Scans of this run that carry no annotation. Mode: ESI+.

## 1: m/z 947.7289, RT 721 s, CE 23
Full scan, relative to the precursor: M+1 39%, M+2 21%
102.128 37
879.741 999
880.743 45

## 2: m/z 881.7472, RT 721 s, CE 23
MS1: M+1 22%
95.859 42
145.136 37
193.930 46
249.196 43
577.509 59
578.521 47
598.488 91
599.495 157
600.500 142
601.508 88
602.515 75
624.504 74
625.508 181
626.510 101
717.586 51
881.748 999

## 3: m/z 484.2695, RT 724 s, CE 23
89.060 520
113.130 361
201.014 391
209.117 891
296.261 312
303.776 316
352.329 443
399.177 777
404.089 331
467.358 999

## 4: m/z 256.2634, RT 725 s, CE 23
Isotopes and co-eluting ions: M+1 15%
256.186 7
256.263 999

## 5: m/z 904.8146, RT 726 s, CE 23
95.086 20
266.256 30
601.519 137
602.522 264
603.526 723
604.529 999
605.536 759
606.544 436
607.547 239
623.500 327
625.516 146
887.786 39

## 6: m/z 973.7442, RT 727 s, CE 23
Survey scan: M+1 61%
905.757 999
906.761 83

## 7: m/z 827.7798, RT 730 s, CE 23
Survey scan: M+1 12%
239.237 20
524.475 65
525.478 96
526.482 61
551.502 104
552.507 579
553.509 999
554.513 771
580.539 33
581.540 68
582.544 59

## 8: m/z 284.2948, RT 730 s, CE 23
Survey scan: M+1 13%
284.295 999

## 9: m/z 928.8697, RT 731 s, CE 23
380.352 39
600.505 35
601.513 41
629.548 38
630.555 73
631.556 69
644.597 534
645.600 25
646.613 999
647.618 36

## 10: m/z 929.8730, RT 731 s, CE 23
202.066 27
380.354 31
381.356 23
601.513 51
602.516 28
630.546 22
631.557 28
632.562 32
644.598 210
645.600 587
646.613 434
647.616 999
648.616 23

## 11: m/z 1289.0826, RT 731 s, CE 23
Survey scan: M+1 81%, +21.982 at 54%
139.851 42
202.066 56
202.089 72
341.268 544
355.093 38
369.300 738
397.331 76
509.473 64
527.483 148
646.223 43
741.641 104
769.668 200
787.681 57
867.738 63
885.753 409
913.784 310
914.781 56
996.227 40
1099.915 129
1127.942 999
1128.944 103
1155.972 336

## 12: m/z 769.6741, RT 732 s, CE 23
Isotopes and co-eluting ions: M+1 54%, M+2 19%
190.945 7
213.005 11
229.001 25
281.105 11
367.100 7
435.277 13
449.292 18
451.275 8
480.122 9
586.205 7
667.639 6
745.971 6
769.673 999

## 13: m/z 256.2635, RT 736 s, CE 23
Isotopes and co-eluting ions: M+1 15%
256.185 8
256.263 999

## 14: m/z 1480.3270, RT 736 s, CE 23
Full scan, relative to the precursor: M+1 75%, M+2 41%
855.741 947
856.744 999
857.754 55

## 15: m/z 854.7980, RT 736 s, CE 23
145.926 21
240.241 35
355.979 22
551.499 162
552.503 214
553.508 413
554.512 443
555.515 242
571.469 43
573.485 192
577.518 232
578.521 252
579.525 708
580.528 999
580.587 54
581.531 699
599.501 514
607.556 50
608.556 59
609.561 53

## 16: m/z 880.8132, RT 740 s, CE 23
266.256 27
267.259 23
577.516 149
578.521 343
579.525 847
580.528 999
581.531 555
599.500 248
603.534 56
604.536 158
605.541 403
606.544 586
607.547 350
625.517 138

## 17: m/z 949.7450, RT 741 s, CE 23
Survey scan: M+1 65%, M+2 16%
102.128 43
259.242 38
645.486 22
881.756 999
882.760 72

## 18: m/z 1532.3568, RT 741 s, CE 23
881.756 971
882.759 999
883.763 58

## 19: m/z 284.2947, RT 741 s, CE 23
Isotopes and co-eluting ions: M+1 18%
284.295 999

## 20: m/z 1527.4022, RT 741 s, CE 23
166.728 251
174.417 237
175.910 281
377.855 280
565.164 293
577.519 999
578.522 480

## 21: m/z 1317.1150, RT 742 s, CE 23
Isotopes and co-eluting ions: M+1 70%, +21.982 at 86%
202.089 49
243.195 29
341.268 127
369.300 772
370.305 56
397.331 171
518.564 28
527.482 125
542.159 28
748.729 27
769.669 152
787.681 61
885.751 147
895.771 79
913.785 627
914.791 45
941.818 98
1014.095 27
1127.941 133
1155.972 999
1156.982 109
1184.002 164

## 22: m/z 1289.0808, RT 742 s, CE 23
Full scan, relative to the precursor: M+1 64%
145.844 40
236.843 43
243.196 48
291.286 38
328.957 39
341.268 525
369.300 653
397.332 148
527.481 239
693.646 38
741.641 72
769.669 248
789.861 39
857.719 45
885.753 263
895.780 57
913.781 228
1099.917 131
1127.941 999
1128.946 83
1155.972 277
1254.091 40

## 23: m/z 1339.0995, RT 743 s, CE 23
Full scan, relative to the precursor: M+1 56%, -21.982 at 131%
150.828 36
222.774 39
315.321 47
341.268 93
361.046 37
369.300 612
397.331 629
425.365 45
503.426 80
521.435 426
610.115 33
763.624 330
781.633 57
791.657 126
879.707 45
907.739 250
935.769 290
1149.927 386
1150.936 49
1177.958 999
1178.966 63
1205.990 65

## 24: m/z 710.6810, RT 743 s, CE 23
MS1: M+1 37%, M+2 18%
77.004 649
134.942 539
136.846 567
202.089 999
242.153 521
398.144 586
443.822 628
454.421 619
498.386 564
540.464 583
644.183 531

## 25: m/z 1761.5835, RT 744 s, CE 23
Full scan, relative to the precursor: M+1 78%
265.252 52
324.692 29
366.635 27
392.560 28
575.503 89
577.519 317
578.523 94
579.538 60
603.535 999
604.477 22
604.538 610
605.545 49
831.049 31
1471.709 30
1736.650 37

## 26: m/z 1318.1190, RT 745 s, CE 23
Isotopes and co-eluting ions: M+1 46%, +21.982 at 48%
202.066 46
341.269 172
369.300 776
370.304 304
397.331 135
398.334 52
527.483 105
528.487 49
769.669 101
770.676 101
886.760 124
896.781 61
913.784 262
914.790 525
941.820 45
942.822 89
1128.948 141
1155.969 208
1156.809 50
1156.976 999
1157.981 84
1185.005 138

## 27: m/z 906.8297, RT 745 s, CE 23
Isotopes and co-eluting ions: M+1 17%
266.256 31
603.534 141
604.537 299
605.541 719
606.544 999
607.547 581
608.558 24
625.516 360

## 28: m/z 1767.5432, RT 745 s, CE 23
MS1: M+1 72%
625.517 53
750.809 20
881.756 669
882.760 671
883.770 27
907.772 840
908.775 999
909.778 34
1167.623 23

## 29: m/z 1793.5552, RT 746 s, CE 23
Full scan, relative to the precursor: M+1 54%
625.518 45
907.772 962
908.776 999
909.778 48

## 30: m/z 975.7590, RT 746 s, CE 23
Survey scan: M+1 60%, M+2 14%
102.128 30
625.516 23
907.772 999
908.775 62

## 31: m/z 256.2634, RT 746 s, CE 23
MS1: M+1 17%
256.186 7
256.263 999

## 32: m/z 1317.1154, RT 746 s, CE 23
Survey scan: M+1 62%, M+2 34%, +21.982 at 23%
341.269 156
369.300 744
370.303 318
371.307 85
397.331 77
398.333 68
528.483 90
529.495 71
721.383 55
770.676 81
771.685 204
886.760 111
913.782 67
914.790 199
915.795 446
943.832 94
1128.937 73
1129.959 243
1156.978 299
1157.982 999
1158.974 97
1186.016 130

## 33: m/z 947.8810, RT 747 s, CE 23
102.128 999
103.131 122
259.243 54
645.487 28
881.755 164

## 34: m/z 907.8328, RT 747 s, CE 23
603.534 266
623.502 125
625.516 999

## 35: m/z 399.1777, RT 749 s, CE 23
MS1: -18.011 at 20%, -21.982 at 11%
81.070 8
87.030 6
88.943 6
94.909 6
116.107 9
134.117 22
169.138 6
183.991 8
223.133 6
252.719 7
309.871 6
377.135 6
380.353 15
381.357 16
399.178 999

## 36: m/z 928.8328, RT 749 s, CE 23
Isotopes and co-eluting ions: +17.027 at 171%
263.236 27
265.252 30
339.288 27
601.518 671
602.522 21
603.534 199
629.550 999
630.552 35
631.565 587
632.570 21
911.807 39

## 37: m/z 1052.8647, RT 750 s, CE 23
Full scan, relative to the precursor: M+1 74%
189.165 485
197.968 437
216.961 414
322.158 469
439.007 426
888.796 473
909.779 692
1052.873 999

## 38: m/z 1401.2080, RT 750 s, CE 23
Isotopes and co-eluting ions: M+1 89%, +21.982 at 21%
206.030 802
276.295 789
317.363 807
338.255 760
409.863 942
701.815 903
843.429 786
870.656 744
1030.207 823
1344.053 999
1369.108 919

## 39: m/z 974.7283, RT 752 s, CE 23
102.128 602
648.505 12
974.729 999

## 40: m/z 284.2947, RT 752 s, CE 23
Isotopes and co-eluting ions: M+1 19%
284.295 999

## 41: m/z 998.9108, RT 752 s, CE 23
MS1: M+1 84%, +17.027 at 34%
111.374 625
161.565 611
170.062 644
171.246 624
200.372 628
200.727 606
208.790 653
980.771 999

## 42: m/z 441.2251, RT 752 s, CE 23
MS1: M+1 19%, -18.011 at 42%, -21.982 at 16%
146.911 8
234.015 8
352.747 7
434.682 8
441.224 999

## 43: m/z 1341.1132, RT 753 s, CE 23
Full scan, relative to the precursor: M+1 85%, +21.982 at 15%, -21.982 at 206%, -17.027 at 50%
341.269 67
369.300 695
370.303 56
397.331 751
399.339 50
425.363 92
523.451 111
639.534 96
764.631 65
765.639 182
783.647 71
793.670 78
811.679 59
881.719 48
909.753 375
937.784 358
938.788 62
973.712 48
1151.940 445
1178.960 83
1179.970 999
1180.979 116

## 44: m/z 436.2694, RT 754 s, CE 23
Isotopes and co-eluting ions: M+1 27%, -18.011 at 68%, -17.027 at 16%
108.948 946
135.993 988
177.146 999
329.214 926
344.188 901

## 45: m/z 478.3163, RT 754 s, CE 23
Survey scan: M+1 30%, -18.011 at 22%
72.075 803
120.985 999
164.873 793
383.727 795
430.218 790

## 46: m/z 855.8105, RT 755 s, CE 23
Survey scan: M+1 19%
102.128 43
202.089 21
241.243 29
551.502 96
552.506 408
553.510 724
554.513 451
579.534 111
580.538 508
581.541 999
582.544 936
609.572 40
610.575 26

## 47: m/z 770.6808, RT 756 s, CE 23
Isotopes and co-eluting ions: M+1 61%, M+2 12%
202.066 59
213.120 38
369.352 297
384.116 32
770.676 999

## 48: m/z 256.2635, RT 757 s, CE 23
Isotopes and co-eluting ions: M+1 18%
256.263 999

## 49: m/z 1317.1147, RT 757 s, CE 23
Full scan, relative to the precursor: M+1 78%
243.196 46
341.268 154
369.300 745
370.303 236
397.331 156
398.335 49
527.483 130
528.486 74
769.670 133
770.674 170
886.757 72
895.778 42
896.780 77
913.785 145
914.788 316
942.819 86
1127.942 43
1128.947 125
1155.974 180
1156.976 999
1157.986 91
1185.009 120

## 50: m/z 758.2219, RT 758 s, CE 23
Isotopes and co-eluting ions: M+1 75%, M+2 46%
87.098 48
93.919 43
149.045 113
184.074 158
221.085 145
225.043 56
239.095 216
262.971 47
263.756 46
281.050 305
295.103 86
296.007 48
299.062 999
341.019 153
355.070 405
359.028 361
370.307 46
415.037 346
429.089 555
503.107 579
715.624 88
758.225 75

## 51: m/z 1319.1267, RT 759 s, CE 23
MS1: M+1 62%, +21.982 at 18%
341.269 80
342.273 124
369.300 809
370.303 635
371.306 164
397.330 187
398.336 78
399.338 82
530.502 169
531.503 96
771.681 155
772.688 215
773.692 207
889.776 97
915.798 75
916.801 185
917.805 205
945.839 95
1131.961 175
1158.986 388
1159.994 999
1188.027 120

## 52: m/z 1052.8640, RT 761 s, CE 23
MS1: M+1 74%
122.012 499
151.107 467
202.089 999
244.088 434
345.791 532
493.362 590
884.781 938
1052.867 657

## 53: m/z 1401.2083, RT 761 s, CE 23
202.060 840
387.739 817
402.295 726
420.412 681
733.050 713
837.590 698
883.766 999
982.215 717

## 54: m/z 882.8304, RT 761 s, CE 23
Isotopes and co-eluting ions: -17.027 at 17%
95.974 32
123.976 32
266.256 40
577.518 181
578.522 277
579.526 772
580.530 910
581.537 999
582.544 764
583.547 431
599.502 330
601.516 286
605.548 86
606.554 261
607.557 603
608.559 723
609.563 459
627.533 261
718.070 30

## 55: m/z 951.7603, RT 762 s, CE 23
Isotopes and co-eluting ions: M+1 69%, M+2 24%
102.128 97
883.772 999
884.774 66

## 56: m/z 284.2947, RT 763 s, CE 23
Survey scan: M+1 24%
284.295 999

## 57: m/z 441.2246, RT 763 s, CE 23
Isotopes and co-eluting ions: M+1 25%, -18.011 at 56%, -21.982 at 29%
122.068 9
267.286 8
380.021 10
441.224 999

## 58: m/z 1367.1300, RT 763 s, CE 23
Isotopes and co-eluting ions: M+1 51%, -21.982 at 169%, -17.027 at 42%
267.040 52
369.300 432
370.304 55
397.331 878
425.362 387
503.422 69
521.435 396
637.523 52
663.484 49
734.411 47
763.624 248
791.652 264
802.711 48
819.680 64
907.742 161
935.768 359
963.800 228
1149.928 87
1177.956 651
1178.964 63
1205.988 999
1206.991 93

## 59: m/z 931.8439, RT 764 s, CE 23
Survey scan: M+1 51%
102.128 196
162.030 221
313.913 207
316.211 161
408.054 183
603.534 356
604.537 723
631.566 648
632.567 999

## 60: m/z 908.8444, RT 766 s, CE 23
102.128 63
394.442 22
418.344 20
579.525 57
580.528 34
603.535 100
604.538 152
605.542 582
606.546 805
607.553 939
608.559 999
609.563 583
610.574 50
611.576 28
622.369 26
625.141 23
625.516 273
627.531 365
634.577 33
635.583 40
675.981 20

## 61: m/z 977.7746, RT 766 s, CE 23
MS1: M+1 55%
102.128 131
909.788 999
910.793 63

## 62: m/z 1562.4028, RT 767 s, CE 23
197.797 33
202.089 64
265.917 40
525.842 33
834.079 37
909.788 813
910.791 999
911.797 90

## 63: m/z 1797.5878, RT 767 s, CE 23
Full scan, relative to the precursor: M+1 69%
336.581 22
627.533 20
909.788 999
910.791 922
911.799 36

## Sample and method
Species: Homo sapiens
Acquired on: Thermo Orbitrap Exploris 240
Study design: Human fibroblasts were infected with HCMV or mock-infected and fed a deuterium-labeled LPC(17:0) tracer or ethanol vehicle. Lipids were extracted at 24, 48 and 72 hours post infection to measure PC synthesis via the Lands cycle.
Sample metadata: time: 72 hours post infection; treatment: HCMV infection (TB40/E-GFP); material: cultured fibroblast cells; strain: HFF-hTERT fibroblasts; sample source: Primary human fibroblast cells (HFF)
Data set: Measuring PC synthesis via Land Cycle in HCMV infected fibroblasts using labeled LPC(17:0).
